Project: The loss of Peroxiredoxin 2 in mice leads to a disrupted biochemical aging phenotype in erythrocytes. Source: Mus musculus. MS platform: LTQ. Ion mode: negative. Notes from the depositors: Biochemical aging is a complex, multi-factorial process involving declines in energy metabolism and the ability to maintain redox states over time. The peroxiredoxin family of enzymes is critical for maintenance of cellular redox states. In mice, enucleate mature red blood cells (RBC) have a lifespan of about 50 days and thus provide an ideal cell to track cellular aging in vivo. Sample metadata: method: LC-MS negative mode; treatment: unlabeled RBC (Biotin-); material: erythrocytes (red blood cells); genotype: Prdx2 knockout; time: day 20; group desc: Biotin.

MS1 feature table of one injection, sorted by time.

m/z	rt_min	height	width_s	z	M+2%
511.4	5.24	3.0e3	3	-	-
929.5	5.24	2.9e3	2	-	-
571.3	5.24	2.9e3	3	-	-
717.6	5.24	2.9e3	4	-	-
289.1	5.25	1.4e4	4	-	-
338.6	5.25	1.2e4	3	-	-
303.3	5.25	1.0e4	3	-	-
268.5	5.25	1.0e4	10	-	-
114.2	5.25	9.3e3	17	-	-
174.3	5.25	8.8e3	6	-	-
854.3	5.25	8.5e3	6	-	-
212.2	5.25	8.1e3	9	-	-
401.3	5.25	7.9e3	3	-	-
100.3	5.25	6.2e3	7	-	-
637.1	5.25	4.7e3	3	-	-
350.5	5.25	4.2e3	4	-	-
784.1	5.25	3.4e3	2	-	-
692.4	5.25	3.2e3	2	-	-
675.6	5.25	3.2e3	6	-	-
466.4	5.25	3.0e3	3	-	-
564.1	5.25	2.9e3	4	-	-
738.4	5.25	2.4e3	3	-	-
412.2	5.25	1.6e4	3	-	-
444.3	5.25	1.5e4	2	-	-
464.4	5.25	1.1e4	3	-	-
109.1	5.25	1.1e4	36	-	-
262.1	5.25	1.1e4	2	-	-
476.2	5.25	9.1e3	4	-	-
460.9	5.25	8.9e3	2	-	-
435.3	5.25	8.1e3	3	-	-
416.1	5.25	7.6e3	6	-	-
430.3	5.25	7.6e3	2	-	-
462.2	5.25	7.1e3	2	-	-
394.3	5.25	5.2e3	3	-	-
722.4	5.25	5.2e3	1	-	-
505.2	5.25	4.8e3	2	-	-
408.3	5.25	3.4e3	4	-	-
568.6	5.25	3.4e3	3	-	-
348.3	5.25	3.3e3	3	-	-
830.2	5.25	3.0e3	7	-	-
556.3	5.25	3.0e3	4	-	-
504.2	5.25	3.0e3	3	-	-
597.4	5.25	2.5e3	2	-	-
358.1	5.26	1.6e4	3	-	-
373.2	5.26	1.0e4	5	-	-
168.2	5.26	8.6e3	17	-	-
356.3	5.26	8.4e3	3	-	-
423.3	5.26	7.6e3	4	-	-
431.3	5.26	6.6e3	2	-	-
684.3	5.26	5.7e3	2	1	-
493.5	5.26	5.6e3	2	-	-
437.3	5.26	5.0e3	3	-	-
520.4	5.26	3.7e3	3	-	-
371.2	5.27	1.3e4	3	-	-
307.2	5.27	1.3e4	2	-	-
434.2	5.27	8.4e3	3	-	-
237.3	5.27	7.4e3	6	-	-
534.4	5.27	7.1e3	3	-	-
429.2	5.27	6.4e3	2	-	-
433.3	5.27	5.7e3	6	-	-
510.3	5.27	4.3e3	3	-	-
596.4	5.27	3.8e3	3	-	-
390.5	5.27	3.3e3	4	-	-
572.4	5.27	2.6e3	8	-	-
273.2	5.27	1.1e4	4	-	-
208.3	5.27	7.6e3	3	-	-
467.3	5.27	6.8e3	5	-	-
595.5	5.27	4.5e3	2	-	-
126.1	5.27	4.1e3	12	-	-
620.8	5.27	3.4e3	4	-	-
204.3	5.27	3.1e3	8	-	-
569.5	5.27	2.6e3	5	-	-
442.4	5.28	1.5e4	5	-	-
178.2	5.28	1.4e4	2	-	-
561.6	5.28	1.4e4	2	1	-
117.2	5.28	1.3e4	4	-	-
532.3	5.28	1.0e4	4	-	-
495.2	5.28	8.1e3	2	-	-
128.3	5.28	7.5e3	4	-	-
660.9	5.28	7.3e3	4	-	-
494.2	5.28	4.7e3	3	-	-
248.4	5.28	4.5e3	6	-	-
775.8	5.28	3.8e3	6	-	-
650.6	5.28	3.5e3	3	-	-
774.6	5.28	3.2e3	4	-	-
513.3	5.29	1.6e4	3	1	-
535.4	5.29	1.5e4	2	-	-
202.1	5.29	1.3e4	3	-	-
501.7	5.29	1.3e4	4	-	-
565.2	5.29	1.2e4	1	-	-
770.4	5.29	1.2e4	5	-	-
206.3	5.29	1.1e4	3	-	-
286.4	5.29	1.0e4	6	-	-
842.3	5.29	1.0e4	3	-	-
791.0	5.29	9.1e3	2	-	-
434.9	5.29	8.9e3	2	-	-
288.4	5.29	8.5e3	3	-	-
436.8	5.29	8.3e3	3	-	-
193.1	5.29	8.3e3	3	-	-
391.4	5.29	8.2e3	8	-	-
806.3	5.29	7.1e3	2	-	-
236.2	5.29	6.7e3	7	-	-
660.5	5.29	6.2e3	4	-	-
615.4	5.29	4.5e3	4	-	-
845.3	5.29	3.7e3	8	-	-
549.3	5.30	1.6e4	4	-	-
461.5	5.30	1.5e4	3	-	-
490.6	5.30	1.4e4	3	-	-
476.5	5.30	1.2e4	4	-	-
448.9	5.30	1.2e4	2	-	-
594.6	5.30	1.1e4	2	-	-
530.5	5.30	9.5e3	2	-	-
723.0	5.30	9.1e3	3	-	-
209.2	5.30	7.8e3	11	-	-
870.2	5.30	6.5e3	6	-	-
860.9	5.30	6.1e3	10	-	-
583.5	5.30	5.4e3	4	-	-
875.7	5.30	5.0e3	5	-	-
580.7	5.30	4.9e3	5	-	-
676.8	5.30	4.2e3	4	-	-
794.7	5.30	3.5e3	2	-	-
779.3	5.30	1.7e3	3	-	-
485.3	5.30	1.5e4	2	-	-
263.2	5.30	1.4e4	3	-	-
361.4	5.30	1.1e4	3	-	-
335.4	5.30	9.8e3	2	-	-
390.1	5.30	8.8e3	5	-	-
644.5	5.30	6.9e3	4	-	-
528.5	5.30	6.2e3	5	-	-
336.2	5.30	6.1e3	2	-	-
290.3	5.30	5.4e3	8	-	-
479.6	5.30	4.9e3	3	-	-
804.4	5.30	4.8e3	6	-	-
469.6	5.30	3.8e3	5	-	-
541.6	5.30	3.1e3	3	-	-
353.1	5.31	8.7e3	2	-	-
362.3	5.31	7.2e3	2	-	-
264.3	5.31	7.0e3	2	-	-
788.3	5.31	6.9e3	3	-	-
609.1	5.31	6.3e3	5	-	-
610.6	5.31	5.0e3	3	-	-
678.1	5.31	4.2e3	4	-	-
543.2	5.31	2.6e3	5	-	-
512.6	5.32	1.4e4	4	-	-
388.5	5.32	1.1e4	6	-	-
473.3	5.32	9.0e3	3	-	-
448.4	5.32	8.2e3	3	-	-
396.8	5.32	6.2e3	4	-	-
636.5	5.32	6.0e3	3	-	-
876.7	5.32	5.5e3	3	-	-
789.8	5.32	5.3e3	4	-	-
670.9	5.32	3.6e3	4	-	-
836.4	5.32	3.3e3	3	-	-
475.3	5.32	1.5e4	3	-	-
375.2	5.32	1.5e4	10	-	-
457.3	5.32	1.4e4	3	-	-
314.4	5.32	9.6e3	3	-	-
388.1	5.32	9.2e3	1	-	-
762.5	5.32	6.8e3	3	-	-
643.0	5.32	6.6e3	2	-	-
740.4	5.32	4.9e3	5	-	-
489.4	5.33	1.4e4	2	-	-
266.4	5.33	1.3e4	2	-	-
790.7	5.33	8.2e3	1	-	-
550.5	5.33	8.1e3	2	-	-
613.2	5.33	4.0e3	5	-	-
608.0	5.33	2.5e3	4	-	-
505.4	5.33	1.1e4	3	-	-
102.2	5.33	1.0e4	3	-	-
449.4	5.33	9.7e3	4	1	-
344.1	5.33	9.1e3	2	-	-
394.8	5.33	8.9e3	5	-	-
144.3	5.33	8.9e3	8	-	-
758.6	5.33	7.5e3	2	-	-
657.9	5.33	3.8e3	3	-	-
693.7	5.33	3.0e3	2	-	-
480.3	5.34	1.3e4	3	-	-
462.6	5.34	1.3e4	3	-	-
376.4	5.34	1.3e4	2	-	-
473.2	5.34	1.1e4	4	-	-
468.9	5.34	1.1e4	4	-	-
521.5	5.34	1.0e4	2	-	-
820.3	5.34	1.0e4	4	1	-
408.2	5.34	7.3e3	3	-	-
667.2	5.34	6.6e3	5	-	-
659.6	5.34	6.6e3	3	-	-
598.3	5.34	5.6e3	3	-	-
611.4	5.34	5.2e3	3	-	-
652.5	5.34	4.3e3	3	-	-
690.7	5.34	3.9e3	3	-	-
711.3	5.34	3.4e3	3	-	-
465.3	5.35	1.5e4	1	-	-
405.4	5.35	1.5e4	5	-	-
356.3	5.35	1.4e4	2	-	-
334.5	5.35	1.3e4	2	-	-
361.2	5.35	1.2e4	1	-	-
451.4	5.35	1.1e4	3	-	-
573.0	5.35	1.1e4	3	1	-
431.0	5.35	1.1e4	5	-	-
512.1	5.35	9.7e3	2	-	-
218.2	5.35	7.3e3	4	-	-
606.3	5.35	7.0e3	2	-	-
890.3	5.35	6.9e3	3	-	-
600.3	5.35	6.9e3	3	-	-
495.3	5.35	6.8e3	5	-	-
220.3	5.35	6.8e3	4	-	-
486.3	5.35	6.3e3	2	-	-
601.3	5.35	5.8e3	3	-	-
494.2	5.35	4.1e3	3	-	-
844.8	5.35	4.0e3	4	-	-
701.5	5.35	2.8e3	3	-	-
427.3	5.35	1.6e4	2	-	-
554.4	5.35	1.5e4	4	-	-
153.2	5.35	1.4e4	3	-	-
407.4	5.35	1.1e4	12	-	-
478.7	5.35	9.5e3	4	-	-
666.3	5.35	8.4e3	4	-	-
588.2	5.35	8.2e3	2	-	-
368.2	5.35	7.7e3	2	-	-
855.5	5.35	7.6e3	5	-	-
542.4	5.35	7.5e3	6	-	-
819.4	5.35	6.9e3	7	-	-
876.4	5.35	6.3e3	6	-	-
675.3	5.35	5.5e3	3	-	-
441.4	5.36	1.6e4	3	-	-
497.3	5.36	1.5e4	2	1	-
516.6	5.36	1.3e4	2	-	-
219.2	5.36	1.0e4	2	-	-
380.1	5.36	7.1e3	4	-	-
515.2	5.36	6.9e3	3	-	-
538.6	5.36	4.3e3	3	-	-
714.4	5.36	3.8e3	3	-	-
426.5	5.36	9.9e3	5	-	-
380.5	5.36	8.8e3	6	-	-
674.1	5.36	7.1e3	3	-	-
224.4	5.36	4.6e3	6	-	-
503.2	5.36	4.4e3	6	-	-
684.4	5.36	4.3e3	4	-	-
552.2	5.36	3.9e3	3	-	-
336.5	5.36	3.9e3	2	-	-
612.3	5.36	3.1e3	3	-	-
919.3	5.36	2.7e3	4	-	-
354.7	5.37	1.6e4	5	-	-
399.2	5.37	1.5e4	3	-	-
340.6	5.37	1.0e4	2	-	-
431.3	5.37	8.0e3	4	-	-
660.0	5.37	7.3e3	2	-	-
362.3	5.37	6.5e3	1	-	-
691.5	5.37	5.5e3	4	-	-
160.1	5.37	5.1e3	4	-	-
577.6	5.37	4.9e3	4	-	-
663.6	5.37	4.6e3	3	-	-
571.4	5.37	4.2e3	5	-	-
910.2	5.37	2.7e3	3	-	-
425.3	5.38	1.5e4	4	-	-
409.2	5.38	1.4e4	4	-	-
265.3	5.38	1.2e4	3	-	-
413.7	5.38	5.4e3	2	-	-
196.2	5.38	4.7e3	8	-	-
622.7	5.38	1.5e4	4	1	29
528.4	5.38	1.4e4	3	-	-
547.2	5.38	1.0e4	4	-	-
197.3	5.38	9.9e3	4	-	-
369.4	5.38	9.4e3	1	-	-
419.3	5.38	9.2e3	6	-	-
358.4	5.38	9.1e3	16	-	-
461.4	5.38	9.1e3	2	-	-
661.6	5.38	8.0e3	4	-	-
504.4	5.38	6.1e3	2	-	-
246.1	5.38	5.9e3	3	-	-
670.7	5.38	5.7e3	1	-	-
457.3	5.39	1.3e4	7	-	-
268.7	5.39	1.3e4	3	-	-
487.3	5.39	1.1e4	3	1	-
392.2	5.39	1.0e4	6	-	-
529.5	5.39	9.1e3	5	-	-
467.2	5.39	8.9e3	3	-	-
527.4	5.39	6.0e3	7	-	-
689.3	5.39	5.8e3	1	-	-
376.5	5.39	5.7e3	3	-	-
174.3	5.39	5.7e3	3	-	-
236.4	5.39	5.4e3	4	-	-
176.3	5.39	5.2e3	1	-	-
642.7	5.39	4.6e3	7	-	-
849.2	5.39	3.3e3	8	-	-
417.4	5.39	1.4e4	5	-	-
362.5	5.39	9.6e3	3	-	-
595.4	5.39	8.2e3	5	-	-
884.1	5.39	7.2e3	4	-	-
493.1	5.39	6.9e3	2	-	-
485.0	5.39	5.6e3	1	-	-
434.3	5.39	4.0e3	4	-	-
602.3	5.39	3.9e3	4	-	-
128.2	5.39	3.9e3	2	-	-
793.5	5.39	2.6e3	2	-	-
637.3	5.40	1.4e4	2	-	-
420.6	5.40	1.4e4	3	-	-
383.5	5.40	9.3e3	3	-	-
435.2	5.40	8.3e3	2	-	-
464.4	5.40	7.4e3	3	-	-
567.7	5.40	5.4e3	4	-	-
836.6	5.40	5.1e3	4	-	-
418.3	5.41	1.5e4	2	-	-
857.7	5.41	1.1e4	4	-	-
382.5	5.41	9.9e3	2	-	-
436.5	5.41	9.0e3	10	-	-
658.3	5.41	9.0e3	3	-	-
496.1	5.41	7.8e3	4	-	-
506.6	5.41	7.6e3	3	-	-
884.9	5.41	6.8e3	3	-	-
452.4	5.41	6.7e3	6	-	-
474.7	5.41	6.1e3	2	-	-
635.6	5.41	5.5e3	4	-	-
603.6	5.41	3.8e3	7	-	-
389.1	5.41	1.6e4	5	-	-
527.0	5.41	1.3e4	3	-	-
411.3	5.41	1.2e4	4	-	-
566.2	5.41	9.7e3	4	-	-
195.2	5.41	8.3e3	10	-	-
402.0	5.42	1.4e4	4	-	-
396.5	5.42	1.1e4	3	-	-
170.2	5.42	8.6e3	3	-	-
521.3	5.42	7.6e3	4	-	-
590.5	5.42	7.4e3	4	-	-
515.5	5.42	6.5e3	2	-	-
594.2	5.42	6.3e3	3	-	-
597.7	5.42	6.0e3	2	-	-
649.9	5.42	1.6e4	5	-	-
861.3	5.42	1.6e4	3	-	-
608.4	5.42	1.5e4	3	-	-
323.4	5.42	1.5e4	2	-	-
513.5	5.42	1.4e4	5	-	-
393.2	5.42	1.3e4	7	-	-
201.2	5.42	1.2e4	3	-	-
669.3	5.42	1.1e4	1	-	-
414.2	5.42	9.9e3	2	-	-
493.7	5.42	9.5e3	3	-	-
878.2	5.42	8.1e3	3	-	-
477.6	5.42	7.9e3	7	-	-
678.6	5.42	7.1e3	6	-	-
733.8	5.42	6.7e3	3	-	-
666.9	5.42	6.6e3	3	-	-
494.7	5.42	6.5e3	5	-	-
723.6	5.42	6.4e3	4	-	-
388.3	5.42	6.4e3	3	-	-
665.0	5.42	5.8e3	3	-	-
605.1	5.42	5.4e3	5	-	-
450.5	5.42	3.7e3	4	-	-
400.2	5.43	1.5e4	5	-	-
557.5	5.43	1.5e4	3	-	-
440.3	5.43	1.5e4	3	-	-
391.2	5.43	1.3e4	4	-	-
448.5	5.43	1.3e4	3	-	-
690.5	5.43	1.2e4	3	1	-
660.7	5.43	1.0e4	5	-	-
500.5	5.43	1.0e4	3	-	-
314.1	5.43	9.7e3	3	-	-
410.5	5.43	9.1e3	3	-	-
583.6	5.43	9.1e3	3	-	-
369.3	5.43	8.9e3	3	-	-
456.4	5.43	8.0e3	3	-	-
562.5	5.43	7.7e3	4	-	-
237.2	5.43	7.2e3	3	-	-
377.3	5.43	6.9e3	6	-	-
672.6	5.43	6.3e3	5	-	-
596.6	5.43	6.2e3	6	-	-
788.3	5.43	5.4e3	3	-	-
775.0	5.43	4.6e3	4	-	-
126.2	5.43	4.5e3	4	-	-
725.6	5.43	3.4e3	2	-	-
337.3	5.44	1.6e4	3	-	-
638.4	5.44	1.5e4	5	-	-
592.5	5.44	1.5e4	2	-	-
419.6	5.44	1.3e4	2	-	-
321.4	5.44	1.2e4	3	-	-
431.9	5.44	8.5e3	4	-	-
458.2	5.44	6.9e3	5	-	-
667.8	5.44	6.3e3	7	-	-
930.3	5.44	5.7e3	5	-	-
272.7	5.44	4.8e3	3	-	-
624.4	5.44	4.6e3	2	-	-
433.9	5.44	4.3e3	3	-	-
571.3	5.44	1.4e4	3	-	-
398.6	5.44	1.4e4	6	-	-
470.6	5.44	1.2e4	2	-	-
496.3	5.44	1.2e4	2	-	-
244.1	5.44	1.1e4	4	-	-
363.0	5.44	7.4e3	6	-	-
732.5	5.44	6.3e3	5	-	-
684.0	5.44	6.1e3	3	-	-
485.4	5.44	5.4e3	3	-	-
399.1	5.45	1.2e4	3	-	-
374.2	5.45	1.2e4	3	-	-
352.5	5.45	1.1e4	3	-	-
230.2	5.45	1.0e4	3	-	-
762.7	5.45	1.0e4	11	-	-
664.5	5.45	7.9e3	7	-	-
194.3	5.45	7.8e3	3	-	-
178.1	5.45	5.9e3	3	-	-
479.3	5.45	5.8e3	3	-	-
